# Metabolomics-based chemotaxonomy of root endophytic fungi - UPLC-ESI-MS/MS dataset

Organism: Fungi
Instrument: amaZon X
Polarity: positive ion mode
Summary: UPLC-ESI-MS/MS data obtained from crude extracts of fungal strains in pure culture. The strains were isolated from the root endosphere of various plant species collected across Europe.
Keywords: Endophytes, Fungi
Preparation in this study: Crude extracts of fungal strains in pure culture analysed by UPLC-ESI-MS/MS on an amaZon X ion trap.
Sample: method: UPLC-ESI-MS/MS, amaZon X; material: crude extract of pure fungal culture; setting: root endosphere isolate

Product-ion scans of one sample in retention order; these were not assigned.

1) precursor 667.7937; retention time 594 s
mz,intensity
652.271,35
651.256,45
650.325,97
641.364,4
625.314,17
624.283,47
623.386,29
622.326,100
580.257,6
541.255,31
540.140,27
539.198,69
537.149,4
523.176,40
522.193,29
521.138,48
520.229,10
455.040,5
437.066,4
410.059,5
406.961,7
404.934,10
390.990,16
387.909,7
373.866,10
350.973,6
334.959,4
305.877,4

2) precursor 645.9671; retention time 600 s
mz,intensity
630.331,79
629.266,70
628.360,100
627.280,53
612.239,11
555.146,10
533.209,10
501.155,35
499.207,43
436.955,9
416.104,60
397.982,24
388.128,10
387.946,17
376.971,19
359.174,11
345.095,20
341.227,17
327.142,11
324.898,13
303.986,13
303.142,77
285.127,10
271.057,10
231.930,54
219.087,14
214.865,14
213.964,13

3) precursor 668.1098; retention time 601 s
mz,intensity
653.135,7
652.296,68
651.370,8
651.107,7
650.336,45
649.215,5
625.359,35
624.314,100
623.278,14
622.267,32
564.193,6
542.300,13
541.223,62
540.156,11
539.339,5
539.178,15
524.282,10
523.213,37
522.248,19
521.207,12
513.056,5
456.140,11
437.173,5
411.214,5
392.989,10
365.970,5
322.920,8
246.982,7

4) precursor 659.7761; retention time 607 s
mz,intensity
644.300,7
643.310,35
642.299,100
641.342,40
624.330,6
623.281,3
514.269,8
513.208,18
496.140,5
495.204,8
451.001,6
429.138,8
428.121,24
410.115,7
400.155,6
378.165,4
377.065,17
360.126,4
359.079,21
341.106,7
304.137,11
303.133,47
300.994,4
285.095,5
283.009,7
231.996,30
214.983,4
213.964,7

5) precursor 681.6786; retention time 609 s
mz,intensity
666.393,8
665.354,40
664.344,100
638.348,17
637.321,45
636.344,100
620.333,5
594.303,8
570.311,4
566.315,7
555.320,10
554.314,30
553.265,88
537.282,4
536.240,14
535.259,52
534.276,15
493.235,5
491.233,5
404.990,12
387.997,4
359.995,4
350.989,5
349.970,7
348.960,7
331.905,4
304.974,4
276.992,6

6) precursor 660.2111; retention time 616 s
mz,intensity
644.342,47
643.348,59
642.293,100
641.399,39
626.274,8
624.276,10
531.281,7
515.191,6
514.159,8
513.173,22
506.098,6
495.234,8
452.937,7
430.163,35
428.078,20
412.085,11
402.116,11
400.095,10
384.133,12
377.068,24
359.133,20
341.168,13
304.049,11
303.122,49
283.017,8
231.999,45
214.948,7
214.009,18

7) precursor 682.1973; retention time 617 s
mz,intensity
667.340,16
666.325,54
665.313,23
664.318,55
663.326,5
639.337,35
638.326,100
637.339,23
636.297,62
622.371,8
556.278,21
555.266,72
554.297,21
553.253,50
538.230,13
537.266,37
536.310,29
535.242,18
534.279,8
469.185,6
451.160,8
424.112,13
406.985,15
405.016,10
389.960,7
362.038,8
278.970,6
250.916,5

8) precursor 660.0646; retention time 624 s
mz,intensity
643.337,8
642.306,26
641.301,69
640.305,88
549.198,63
467.126,3
449.077,25
428.162,3
354.017,7
336.024,100
303.148,4
236.043,5
218.026,16
196.027,3

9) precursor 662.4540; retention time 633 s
mz,intensity
643.234,3
642.315,2
551.087,2
550.171,24
549.197,100
450.096,7
449.056,32
430.071,2
354.040,11
337.935,2
337.017,19
336.014,96
236.014,4
232.984,2
218.007,15

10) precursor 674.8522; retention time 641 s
mz,intensity
658.382,12
657.332,23
656.326,71
655.298,34
630.333,11
628.330,8
563.177,49
549.194,29
520.203,14
515.223,14
514.218,12
513.179,40
495.191,17
463.109,22
448.997,17
430.102,7
429.128,10
428.090,23
410.109,9
377.149,11
359.147,12
350.017,50
341.146,8
335.990,100
303.116,46
297.969,13
246.990,49
218.030,10

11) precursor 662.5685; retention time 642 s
mz,intensity
643.281,4
551.182,3
550.177,23
549.167,100
535.074,3
449.987,7
449.040,38
355.043,4
354.036,11
338.023,3
336.983,21
336.016,97
236.012,4
218.011,14

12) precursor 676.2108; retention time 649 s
mz,intensity
657.338,3
656.261,4
565.217,5
564.192,22
563.212,93
550.150,11
549.195,48
467.022,2
464.113,6
463.103,29
450.030,3
449.039,14
368.054,4
354.055,12
350.997,10
350.068,48
337.967,4
337.008,14
336.011,100
254.049,3
235.987,3
232.053,8
218.025,12

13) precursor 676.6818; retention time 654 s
mz,intensity
657.295,2
656.329,3
565.201,6
564.211,27
563.199,100
551.206,3
550.211,13
549.178,45
467.029,2
464.124,6
463.094,26
450.117,4
449.104,12
368.000,7
355.007,2
354.014,10
352.073,3
351.033,10
350.031,44
338.063,3
337.033,14
336.045,81
250.040,2
236.031,4
232.028,5
218.005,11

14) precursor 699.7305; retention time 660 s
mz,intensity
656.295,5
655.233,32
654.338,100
626.288,3
541.187,2
441.149,2
214.048,4
210.051,11
196.032,6

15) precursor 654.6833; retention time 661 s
mz,intensity
636.300,3
627.320,6
626.338,23
542.179,13
541.162,45
528.183,8
527.159,31
458.917,3
445.055,4
442.109,5
441.076,23
427.057,17
412.977,2
314.052,6
229.066,5
228.034,29
215.036,6
214.013,47
211.114,12
210.053,100
197.058,9
196.051,88
186.076,8

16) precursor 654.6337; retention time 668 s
mz,intensity
636.255,3
627.318,6
626.311,20
542.150,11
541.170,42
528.182,9
527.139,28
459.001,3
444.988,3
442.027,5
441.080,27
428.030,3
427.059,12
327.924,3
314.007,5
282.065,2
228.016,22
215.058,3
214.016,53
211.044,7
210.051,100
200.057,6
197.073,9
196.033,100
186.031,6

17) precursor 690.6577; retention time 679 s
mz,intensity
671.317,3
670.376,3
579.189,3
578.223,13
577.221,56
565.209,4
564.204,30
563.230,100
481.109,4
478.104,4
477.153,16
464.123,9
463.113,28
369.000,2
368.008,9
353.996,3
352.019,4
351.033,16
350.055,94
337.011,8
336.037,47
250.052,5
232.011,13
218.036,6

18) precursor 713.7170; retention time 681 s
mz,intensity
709.360,2
694.415,4
670.244,4
669.264,35
668.362,100
667.671,2
542.244,2
541.208,3
459.098,3
455.137,2
441.067,3
228.049,6
214.035,3
211.072,3
210.069,19
196.031,2

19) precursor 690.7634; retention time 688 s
mz,intensity
579.180,3
578.211,15
577.227,58
565.182,4
564.211,26
563.208,100
481.019,4
478.123,3
477.065,14
464.115,6
463.084,27
368.046,10
354.026,4
352.064,3
351.035,18
350.010,89
336.998,10
336.005,41
250.016,6
232.056,14
217.978,4
210.108,4

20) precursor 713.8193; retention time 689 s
mz,intensity
670.182,3
669.268,38
668.356,100
640.397,2
541.248,4
441.100,2
228.037,5
214.052,2
211.030,2
210.041,15

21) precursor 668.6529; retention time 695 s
mz,intensity
641.204,2
640.355,9
556.211,3
555.216,10
542.175,10
541.164,27
458.921,2
456.093,2
455.101,8
441.069,16
328.014,3
229.023,4
227.985,30
213.984,14
211.046,9
210.062,100
200.070,6
197.074,3
196.021,18

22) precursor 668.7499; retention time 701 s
mz,intensity
641.308,3
640.323,11
556.239,3
555.235,11
542.186,8
541.189,30
459.050,3
456.130,2
455.148,7
442.070,4
441.094,19
337.008,4
328.103,2
314.014,3
228.990,4
228.065,32
214.036,16
211.062,12
210.073,100
200.065,7
196.076,19

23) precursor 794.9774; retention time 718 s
mz,intensity
776.422,4
713.356,2
712.255,3
711.902,3
684.360,13
683.316,47
682.346,100
664.378,6
553.252,3

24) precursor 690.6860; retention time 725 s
mz,intensity
646.442,5
579.194,4
578.228,13
577.240,53
565.205,3
564.206,21
563.196,100
495.215,3
481.041,2
478.086,4
477.162,12
464.086,9
463.083,30
368.938,2
368.014,11
353.996,4
351.947,4
351.008,15
349.994,89
337.945,2
337.024,8
335.997,49
249.998,3
233.059,5
232.020,14
217.994,8
209.938,2

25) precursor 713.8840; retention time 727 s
mz,intensity
670.287,6
669.294,35
668.339,100
667.776,3
541.108,2
441.013,4
228.017,7
211.029,2
210.054,17

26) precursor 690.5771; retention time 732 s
mz,intensity
682.285,13
673.457,7
671.533,18
646.395,49
645.360,17
644.394,39
578.264,14
577.251,60
564.235,14
563.154,100
477.099,21
464.111,9
463.056,33
435.082,18
419.138,12
418.166,11
417.080,40
400.201,11
399.090,14
381.131,7
368.033,12
350.968,8
350.013,92
337.042,14
335.967,35
277.135,6
265.075,19
232.010,19

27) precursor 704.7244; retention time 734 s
mz,intensity
579.283,4
578.197,23
577.238,100
495.156,3
478.102,7
477.139,27
368.057,7
352.035,3
351.034,19
350.028,77
250.015,3
232.017,10

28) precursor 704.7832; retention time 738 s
mz,intensity
591.205,2
579.218,4
578.213,26
577.240,100
478.114,7
477.134,30
368.989,2
368.019,12
352.055,2
351.013,16
350.022,86
250.040,4
232.017,13
210.044,2

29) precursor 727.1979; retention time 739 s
mz,intensity
707.470,4
706.987,4
706.591,2
706.085,3
695.372,4
694.959,2
683.295,25
682.331,100
681.800,3
654.275,2
644.432,5
556.198,4
555.228,5
473.032,3
455.120,7
454.113,3
453.153,9
436.071,5
435.093,20
228.060,9
211.047,2
210.057,20

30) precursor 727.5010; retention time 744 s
mz,intensity
707.061,4
683.296,32
682.343,100
555.215,7
473.092,3
455.146,3
453.169,8
436.130,5
435.127,11
228.059,7
211.025,2
210.054,19
